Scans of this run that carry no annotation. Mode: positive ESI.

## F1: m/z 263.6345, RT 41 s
#1 254.155/76
#2 251.147/128
#3 227.113/639
#4 209.104/89
#5 199.115/154
#6 190.066/102
#7 166.059/183
#8 141.066/125
#9 115.085/91
#10 113.065/99
#11 111.076/83
#12 110.071/848
#13 102.052/120
#14 90.949/73
#15 86.095/342
#16 85.049/76
#17 84.044/999
#18 83.059/256

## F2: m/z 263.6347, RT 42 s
#1 254.133/67
#2 247.146/64
#3 228.115/85
#4 227.117/341
#5 224.086/85
#6 220.979/67
#7 211.123/90
#8 199.109/92
#9 169.074/64
#10 166.062/123
#11 157.131/72
#12 141.067/62
#13 138.067/62
#14 110.071/999
#15 86.095/321
#16 84.059/82
#17 84.043/393
#18 81.046/82

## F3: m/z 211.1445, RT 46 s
#1 211.146/999
#2 194.116/59
#3 186.928/53
#4 180.915/62
#5 177.098/56
#6 174.879/48
#7 172.092/79
#8 165.095/62
#9 155.159/70
#10 143.019/90
#11 135.946/51
#12 114.090/118
#13 101.007/73
#14 99.036/65

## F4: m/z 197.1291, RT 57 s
#1 197.130/999
#2 188.953/80
#3 181.072/142
#4 180.102/69
#5 175.936/66
#6 174.967/76
#7 172.976/94
#8 156.983/62
#9 154.076/132
#10 153.077/62
#11 147.123/83
#12 131.954/101
#13 120.082/101
#14 117.935/55
#15 84.079/94

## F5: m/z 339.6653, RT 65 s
#1 334.194/250
#2 333.211/208
#3 298.124/216
#4 250.095/258
#5 249.083/208
#6 238.124/258
#7 208.104/241
#8 205.097/658
#9 197.108/225
#10 175.118/266
#11 146.097/258
#12 143.080/208
#13 143.046/266
#14 120.079/999
#15 103.055/258
#16 86.098/225
#17 86.060/266
#18 84.079/275

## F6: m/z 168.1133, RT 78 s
#1 168.111/999
#2 153.091/294
#3 149.967/83
#4 141.099/97
#5 138.070/104
#6 112.093/107
#7 109.061/76
#8 98.069/55
#9 87.008/97
#10 84.961/460

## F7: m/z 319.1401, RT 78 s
#1 319.136/591
#2 317.202/67
#3 300.105/83
#4 278.130/93
#5 277.132/617
#6 274.153/66
#7 273.139/221
#8 259.120/106
#9 232.124/77
#10 231.121/330
#11 214.092/76
#12 212.095/71
#13 172.113/62
#14 164.071/645
#15 156.078/276
#16 136.078/76
#17 122.061/999
#18 110.070/270

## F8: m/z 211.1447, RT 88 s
#1 211.147/999
#2 196.918/84
#3 192.074/64
#4 183.144/81
#5 168.930/64
#6 167.072/72
#7 164.983/61
#8 154.073/107
#9 147.092/69
#10 140.924/58
#11 139.005/52
#12 138.128/115
#13 123.055/66
#14 116.048/66
#15 99.063/92
#16 98.100/95
#17 86.095/69

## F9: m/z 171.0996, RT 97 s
#1 171.100/999
#2 131.929/99
#3 131.013/99
#4 130.971/111
#5 125.986/127
#6 122.006/52
#7 117.015/111
#8 85.068/123
#9 82.064/79

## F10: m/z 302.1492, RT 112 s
#1 302.152/999
#2 300.082/82
#3 285.195/75
#4 284.136/90
#5 282.038/90
#6 256.134/54
#7 205.094/469
#8 188.061/72
#9 187.013/107
#10 183.005/118
#11 170.062/50
#12 157.129/86
#13 136.074/68
#14 132.013/93
#15 113.062/100
#16 110.045/90

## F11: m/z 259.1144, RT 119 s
#1 259.115/999
#2 226.104/48
#3 219.017/70
#4 198.923/64
#5 175.000/50
#6 154.071/90
#7 122.081/78
#8 94.978/64
#9 84.084/73
#10 84.043/81

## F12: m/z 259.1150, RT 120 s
#1 259.115/999
#2 253.155/41
#3 235.060/91
#4 232.199/43
#5 231.164/39
#6 225.180/48
#7 207.012/41
#8 198.086/50
#9 171.087/50
#10 167.021/70
#11 153.021/57
#12 149.009/52
#13 130.087/77
#14 129.103/41
#15 113.071/45
#16 89.057/45
#17 84.081/113
#18 76.014/43

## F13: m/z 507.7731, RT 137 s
#1 476.259/250
#2 474.208/114
#3 363.178/176
#4 351.188/185
#5 346.149/122
#6 343.174/119
#7 342.187/216
#8 337.195/155
#9 328.677/111
#10 314.172/999
#11 296.157/111
#12 266.124/142
#13 217.117/429
#14 208.108/133
#15 181.098/176
#16 120.079/118
#17 110.071/245
#18 86.096/150

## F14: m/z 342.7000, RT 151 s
#1 337.206/163
#2 324.674/177
#3 245.185/467
#4 245.089/168
#5 244.137/187
#6 243.133/971
#7 230.115/789
#8 224.097/159
#9 215.141/654
#10 214.151/163
#11 211.144/961
#12 186.166/159
#13 185.168/173
#14 185.121/159
#15 183.152/966
#16 133.065/191
#17 117.074/168
#18 86.095/999

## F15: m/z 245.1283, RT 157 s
#1 245.125/999
#2 217.141/87
#3 191.114/45
#4 189.098/45
#5 186.116/124
#6 175.042/45
#7 172.110/151
#8 169.099/51
#9 155.078/75
#10 154.071/191
#11 141.117/63
#12 135.969/49
#13 131.069/45
#14 127.088/51
#15 120.082/492
#16 98.060/65
#17 86.097/49
#18 84.077/73

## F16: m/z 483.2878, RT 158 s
#1 417.739/75
#2 409.234/48
#3 376.221/42
#4 316.185/69
#5 308.194/60
#6 216.144/90
#7 215.139/999
#8 211.146/193
#9 183.149/185
#10 126.055/56
#11 120.080/46
#12 101.071/43
#13 86.097/183

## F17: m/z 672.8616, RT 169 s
#1 672.861/661
#2 622.335/338
#3 554.278/282
#4 473.274/661
#5 302.185/323
#6 298.178/666
#7 246.125/333
#8 245.115/999
#9 244.124/768
#10 230.113/487
#11 215.139/379
#12 199.109/543
#13 197.127/292
#14 171.111/359
#15 147.077/369
#16 127.087/415
#17 120.080/440
#18 86.095/697

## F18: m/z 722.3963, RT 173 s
#1 722.400/994
#2 720.355/368
#3 577.308/296
#4 510.248/277
#5 496.314/507
#6 398.244/311
#7 397.243/631
#8 345.186/306
#9 344.181/999
#10 298.182/588
#11 296.200/296
#12 230.110/330
#13 227.102/277
#14 199.107/941
#15 197.127/445
#16 171.144/296
#17 169.136/416
#18 120.082/640

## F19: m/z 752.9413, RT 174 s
#1 751.432/51
#2 573.338/41
#3 523.820/41
#4 459.261/41
#5 409.247/48
#6 361.194/207
#7 360.192/999
#8 312.190/43
#9 308.195/52
#10 264.142/65
#11 263.137/292
#12 211.143/43
#13 195.111/54
#14 183.149/72

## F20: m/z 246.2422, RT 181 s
#1 246.245/999
#2 229.141/66
#3 217.123/91
#4 217.109/55
#5 203.216/76
#6 203.073/161
#7 189.095/76
#8 184.832/96
#9 172.118/106
#10 138.958/151
#11 123.007/146
#12 120.083/262
#13 106.087/338
#14 98.054/121
#15 88.077/96
#16 84.960/106

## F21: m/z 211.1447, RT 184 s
#1 211.146/999
#2 188.084/67
#3 188.066/80
#4 185.072/75
#5 184.108/87
#6 183.149/57
#7 167.010/57
#8 155.125/55
#9 154.120/89
#10 154.078/112
#11 149.105/57
#12 149.055/55
#13 127.088/55
#14 124.090/60
#15 98.064/55
#16 86.094/124

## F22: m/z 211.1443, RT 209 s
#1 211.146/999
#2 199.014/90
#3 193.099/74
#4 185.955/117
#5 183.149/98
#6 171.105/121
#7 155.154/51
#8 129.931/74
#9 125.989/70
#10 125.031/152
#11 110.059/66
#12 109.064/109
#13 98.056/180
#14 86.098/94

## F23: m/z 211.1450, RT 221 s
#1 211.146/999
#2 207.005/58
#3 195.161/42
#4 190.032/83
#5 185.171/39
#6 183.148/108
#7 170.014/54
#8 168.974/58
#9 154.074/56
#10 143.052/46
#11 138.124/46
#12 131.931/46
#13 129.935/73
#14 127.088/40
#15 125.934/79
#16 124.078/60
#17 86.097/85
#18 84.964/48

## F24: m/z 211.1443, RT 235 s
#1 211.146/999
#2 195.135/48
#3 189.934/48
#4 186.829/85
#5 183.147/170
#6 175.131/103
#7 168.134/79
#8 158.034/51
#9 155.153/91
#10 140.143/88
#11 137.074/61
#12 127.889/67
#13 125.985/61
#14 125.022/70
#15 114.094/179
#16 113.076/73
#17 98.057/70
#18 84.960/67

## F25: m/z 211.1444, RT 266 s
#1 211.142/999
#2 186.923/48
#3 183.153/101
#4 182.995/95
#5 170.969/89
#6 168.140/54
#7 160.033/101
#8 155.157/83
#9 154.067/75
#10 133.005/63
#11 129.983/54
#12 116.927/89
#13 114.088/152
#14 110.913/66
#15 86.096/72
#16 86.086/66

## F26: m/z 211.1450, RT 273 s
#1 211.147/999
#2 208.906/57
#3 205.895/62
#4 193.932/62
#5 192.108/60
#6 183.149/46
#7 154.070/46
#8 152.945/41
#9 138.130/76
#10 129.985/54
#11 128.009/52
#12 114.092/141
#13 98.054/73
#14 86.100/90
#15 80.960/49

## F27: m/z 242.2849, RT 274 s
#1 242.286/999
#2 200.070/103
#3 178.074/126
#4 169.990/46
#5 157.098/76
#6 109.000/72
#7 85.100/122

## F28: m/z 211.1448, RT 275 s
#1 211.146/999
#2 192.934/55
#3 185.000/68
#4 184.126/50
#5 183.140/60
#6 169.031/80
#7 168.134/73
#8 155.136/65
#9 154.074/98
#10 151.036/70
#11 128.988/58
#12 125.068/45
#13 114.085/100
#14 98.059/216
#15 86.097/218

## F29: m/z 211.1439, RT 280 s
#1 211.146/999
#2 186.929/66
#3 183.147/53
#4 177.101/87
#5 175.004/66
#6 169.019/63
#7 155.156/76
#8 155.074/55
#9 149.937/63
#10 122.082/53
#11 118.994/76
#12 111.075/84
#13 110.975/37
#14 87.099/63
#15 86.087/90

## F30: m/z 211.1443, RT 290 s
#1 211.147/999
#2 209.038/69
#3 194.993/81
#4 178.117/106
#5 167.098/63
#6 163.054/85
#7 151.073/136
#8 147.001/97
#9 135.084/145
#10 131.083/69
#11 125.990/145
#12 120.070/106
#13 114.097/175
#14 113.073/60
#15 111.014/63
#16 98.062/54
#17 87.101/66
#18 86.099/181

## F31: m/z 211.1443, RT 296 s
#1 211.141/999
#2 207.017/89
#3 153.101/89
#4 135.096/39
#5 134.995/89
#6 131.932/99
#7 114.093/92
#8 99.053/96
#9 98.058/89
#10 79.052/120

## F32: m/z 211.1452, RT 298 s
#1 211.146/999
#2 185.169/90
#3 184.154/38
#4 183.149/107
#5 183.102/22
#6 182.130/40
#7 153.067/70
#8 152.107/38
#9 150.926/62
#10 149.060/60
#11 133.076/40
#12 131.931/76
#13 127.935/48
#14 97.990/52
#15 84.959/36

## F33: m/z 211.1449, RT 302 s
#1 211.145/999
#2 209.060/46
#3 189.024/109
#4 182.066/81
#5 164.127/78
#6 162.005/56
#7 140.146/64
#8 138.131/81
#9 127.993/64
#10 112.989/117
#11 86.098/124
#12 84.962/74

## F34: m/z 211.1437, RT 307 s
#1 211.145/999
#2 190.128/42
#3 183.152/97
#4 156.984/145
#5 154.072/74
#6 142.000/113
#7 137.069/49
#8 121.102/84
#9 98.096/97
#10 98.059/84
#11 90.902/94
#12 86.095/61
#13 85.050/71
#14 83.087/74

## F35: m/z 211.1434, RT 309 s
#1 211.146/999
#2 186.935/48
#3 183.149/145
#4 182.941/91
#5 166.124/145
#6 154.077/57
#7 151.976/65
#8 143.999/94
#9 137.070/62
#10 90.901/62
#11 84.951/62

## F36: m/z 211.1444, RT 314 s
#1 211.146/999
#2 204.910/48
#3 183.147/134
#4 177.014/95
#5 167.063/138
#6 155.161/117
#7 138.129/91
#8 138.115/108
#9 115.966/108
#10 110.013/138
#11 98.056/186
#12 95.086/52

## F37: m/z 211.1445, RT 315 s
#1 211.146/999
#2 183.146/228
#3 141.023/79
#4 138.123/67
#5 114.092/106
#6 97.068/82
#7 86.080/73

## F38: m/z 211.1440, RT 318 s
#1 211.146/999
#2 183.000/74
#3 174.996/91
#4 169.039/81
#5 167.155/91
#6 165.100/81
#7 138.124/111
#8 120.997/47
#9 107.010/54
#10 98.059/71
#11 86.094/44

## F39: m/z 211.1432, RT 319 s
#1 211.145/999
#2 193.024/50
#3 183.148/153
#4 180.007/40
#5 167.127/55
#6 167.063/71
#7 165.103/69
#8 154.075/111
#9 133.977/76
#10 125.987/79
#11 116.930/47
#12 103.051/42
#13 98.060/61
#14 86.097/69

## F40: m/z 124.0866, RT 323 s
#1 124.085/999
#2 115.962/111
#3 108.046/111
#4 90.943/77

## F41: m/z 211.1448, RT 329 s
#1 211.146/999
#2 203.895/58
#3 186.929/62
#4 183.150/52
#5 167.111/81
#6 155.072/62
#7 154.073/81
#8 153.068/117
#9 138.131/94
#10 114.966/75
#11 114.089/84
#12 110.964/91
#13 86.096/81

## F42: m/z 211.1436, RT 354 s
#1 211.146/999
#2 170.044/86
#3 168.127/105
#4 167.071/71
#5 155.138/114
#6 154.074/181
#7 140.144/124
#8 126.089/105
#9 86.098/100

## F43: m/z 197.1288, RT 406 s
#1 197.130/999
#2 181.064/71
#3 169.136/217
#4 150.933/66
#5 148.002/101
#6 140.954/81
#7 139.888/141
#8 125.953/96
#9 117.933/161
#10 113.942/136

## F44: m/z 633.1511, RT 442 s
#1 633.147/999
#2 449.989/38
#3 373.090/52
#4 359.064/35
#5 358.077/35
#6 355.069/58
#7 299.065/82
#8 285.018/41
#9 282.064/62
#10 280.086/35
#11 268.967/35
#12 267.011/34
#13 225.031/55
#14 209.018/41
#15 164.987/39
#16 137.047/35
#17 124.103/34
#18 123.084/37

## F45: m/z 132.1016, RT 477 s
#1 132.099/632
#2 111.024/310
#3 102.944/126
#4 100.054/184
#5 100.013/333
#6 97.008/700
#7 93.003/436
#8 86.097/999

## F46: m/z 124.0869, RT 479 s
#1 124.086/999
#2 96.079/20

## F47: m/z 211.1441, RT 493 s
#1 211.142/999
#2 192.103/118
#3 183.143/123
#4 154.073/127
#5 153.124/114
#6 152.066/123
#7 151.150/123
#8 135.115/77
#9 116.970/64
#10 98.062/263
#11 86.096/281

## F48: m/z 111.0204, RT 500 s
#1 111.021/172
#2 106.015/321
#3 102.950/42
#4 101.045/55
#5 101.006/66
#6 100.015/80
#7 99.905/66
#8 97.998/188
#9 97.009/999
#10 91.006/69
#11 88.036/61
#12 88.003/789
#13 78.999/354

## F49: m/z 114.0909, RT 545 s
#1 114.090/999
#2 81.995/171

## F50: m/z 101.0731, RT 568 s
#1 101.073/999
#2 100.112/48
#3 100.078/238
#4 100.063/79

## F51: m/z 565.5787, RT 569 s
#1 565.579/579
#2 563.335/50
#3 328.351/206
#4 327.348/100
#5 311.326/155
#6 310.319/904
#7 309.332/199
#8 300.302/45
#9 299.313/349
#10 283.287/65
#11 282.286/999
#12 281.305/278

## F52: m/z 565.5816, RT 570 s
#1 565.582/960
#2 547.550/49
#3 328.354/99
#4 327.347/413
#5 311.319/137
#6 310.318/793
#7 309.334/310
#8 300.318/55
#9 299.312/407
#10 283.286/170
#11 282.285/999
#12 281.300/306
#13 85.103/48

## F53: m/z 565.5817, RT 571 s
#1 565.581/869
#2 328.346/81
#3 327.343/498
#4 311.319/190
#5 310.318/817
#6 309.330/292
#7 300.317/80
#8 299.313/581
#9 283.291/96
#10 282.287/999
#11 281.301/208

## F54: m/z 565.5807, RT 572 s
#1 565.581/839
#2 328.350/133
#3 327.345/636
#4 311.322/196
#5 310.319/999
#6 309.334/326
#7 300.317/82
#8 299.314/603
#9 283.289/146
#10 282.286/976
#11 281.302/269

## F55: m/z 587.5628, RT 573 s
#1 587.563/999
#2 585.760/8
#3 585.500/12
#4 585.301/8
#5 555.203/9
#6 529.340/11
#7 521.164/9
#8 499.518/13
#9 476.008/8
#10 440.332/11
#11 416.786/9
#12 408.213/8
#13 359.261/11
#14 221.118/8
#15 174.996/14
#16 165.094/9
#17 97.077/18
#18 82.949/8

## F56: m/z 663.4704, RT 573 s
#1 663.470/826
#2 609.393/98
#3 608.398/326
#4 607.404/610
#5 605.018/65
#6 551.337/230
#7 496.285/263
#8 495.280/899
#9 440.218/281
#10 439.214/999
#11 384.156/143
#12 383.152/526
#13 328.087/67
#14 327.090/357
#15 327.055/110
#16 252.060/71
#17 251.055/179
#18 233.023/65

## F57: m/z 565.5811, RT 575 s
#1 565.580/972
#2 328.348/108
#3 327.345/586
#4 311.322/198
#5 310.319/999
#6 309.334/281
#7 300.316/116
#8 299.314/613
#9 283.290/172
#10 282.286/910
#11 281.302/322

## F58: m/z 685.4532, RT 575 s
#1 685.453/999
#2 683.287/44
#3 617.583/36
#4 587.540/40
#5 571.313/47
#6 559.048/36
#7 498.290/42
#8 496.275/53
#9 403.226/51
#10 374.932/47
#11 313.116/74
#12 310.310/45
#13 283.292/49
#14 282.291/66
#15 266.160/44
#16 223.103/49
#17 221.146/47
#18 149.076/49

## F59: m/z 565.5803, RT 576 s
#1 565.581/999
#2 328.349/100
#3 327.345/533
#4 311.322/199
#5 310.319/966
#6 309.335/285
#7 300.317/88
#8 299.313/466
#9 283.291/157
#10 282.286/918
#11 281.302/294

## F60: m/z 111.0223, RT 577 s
#1 107.012/200
#2 97.012/707
#3 88.006/999
#4 83.063/221
#5 74.925/214

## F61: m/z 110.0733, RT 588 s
#1 110.075/999
#2 98.001/255
#3 97.012/614
#4 83.998/94
#5 78.999/54

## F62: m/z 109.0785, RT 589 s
#1 109.078/999
#2 83.998/95
#3 81.073/106
#4 79.002/102

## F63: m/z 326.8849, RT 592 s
#1 325.276/132
#2 279.254/103
#3 267.110/107
#4 261.923/100
#5 253.138/107
#6 207.134/96
#7 192.873/160
#8 177.851/103
#9 160.080/96
#10 158.966/270
#11 155.148/92
#12 136.047/110
#13 135.090/92
#14 111.082/107
#15 111.045/114
#16 109.108/156
#17 91.057/107
#18 90.978/999

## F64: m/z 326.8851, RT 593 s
#1 325.169/104
#2 284.305/111
#3 265.151/68
#4 243.890/75
#5 242.107/78
#6 226.039/81
#7 225.124/85
#8 197.090/98
#9 191.901/81
#10 189.151/72
#11 183.071/75
#12 173.020/81
#13 161.026/68
#14 158.970/260
#15 115.965/72
#16 113.074/75
#17 111.084/130
#18 90.979/999

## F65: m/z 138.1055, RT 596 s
#1 138.108/999
#2 136.082/67
#3 98.073/100
#4 97.077/167
#5 96.083/123

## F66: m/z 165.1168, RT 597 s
#1 165.116/999
#2 149.086/73
#3 148.095/268
#4 147.094/157
#5 137.108/97
#6 133.074/101
#7 125.088/136
#8 124.091/477
#9 124.073/84
#10 123.097/87
#11 123.071/66
#12 121.079/77
#13 107.063/115
#14 103.056/66
#15 96.083/97
#16 83.061/320
#17 82.030/94

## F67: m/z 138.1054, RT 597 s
#1 138.106/999
#2 109.077/83
#3 97.078/124
#4 94.062/83
#5 84.085/121

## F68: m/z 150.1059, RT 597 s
#1 150.106/999
#2 135.101/81
#3 133.076/215
#4 122.084/57
#5 110.092/158
#6 110.061/61
#7 109.078/394
#8 107.051/84
#9 92.051/148
#10 83.062/118

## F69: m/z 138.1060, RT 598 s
#1 138.107/999
#2 123.070/158
#3 98.100/128
#4 97.094/72
#5 97.079/36
#6 96.069/50
#7 94.046/89

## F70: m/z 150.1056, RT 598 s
#1 150.104/999
#2 145.852/112
#3 134.067/62
#4 133.081/118
#5 118.065/50
#6 117.066/81
#7 111.064/56
#8 110.083/168
#9 80.950/87

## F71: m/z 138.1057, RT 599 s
#1 138.106/999
#2 122.081/60
#3 121.075/57
#4 107.050/89
#5 97.078/76
#6 96.055/52
#7 83.061/31

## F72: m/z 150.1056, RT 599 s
#1 150.105/999
#2 134.068/73
#3 133.080/189
#4 122.083/70
#5 111.087/87
#6 110.073/108
#7 109.078/143
#8 108.087/93
#9 108.060/50
#10 107.051/93
#11 83.061/52
#12 80.950/55

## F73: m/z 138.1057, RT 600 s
#1 138.106/999
#2 98.069/67
#3 97.076/62

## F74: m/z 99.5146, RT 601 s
#1 98.009/295
#2 97.012/714
#3 96.012/114
#4 91.007/54
#5 90.947/73
#6 89.004/302
#7 88.955/45
#8 88.007/999
#9 87.006/314
#10 83.999/50
#11 79.999/55
#12 79.002/292
#13 77.998/80

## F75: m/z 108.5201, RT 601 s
#1 97.008/91
#2 96.011/240
#3 93.005/59
#4 90.991/59
#5 88.006/113
#6 87.048/46
#7 87.006/999
#8 86.009/135
#9 82.999/71
#10 78.999/59
#11 78.000/412

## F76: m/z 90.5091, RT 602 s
#1 89.004/140
#2 88.006/999
#3 87.006/735
#4 83.999/80
#5 79.998/55
#6 79.000/312
#7 78.000/201

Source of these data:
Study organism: Homo sapiens
Instrument: maXis
Preparation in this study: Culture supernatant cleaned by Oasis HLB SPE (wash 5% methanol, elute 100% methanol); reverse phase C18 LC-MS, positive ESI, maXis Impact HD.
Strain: Lactobacillus gasseri EX336960VC06
Material: culture supernatant
Medium: reinforced clostridial medium
Method: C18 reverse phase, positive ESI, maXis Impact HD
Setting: anaerobic
Extract: SPE, 100% methanol elution
Data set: HMP cultures full set
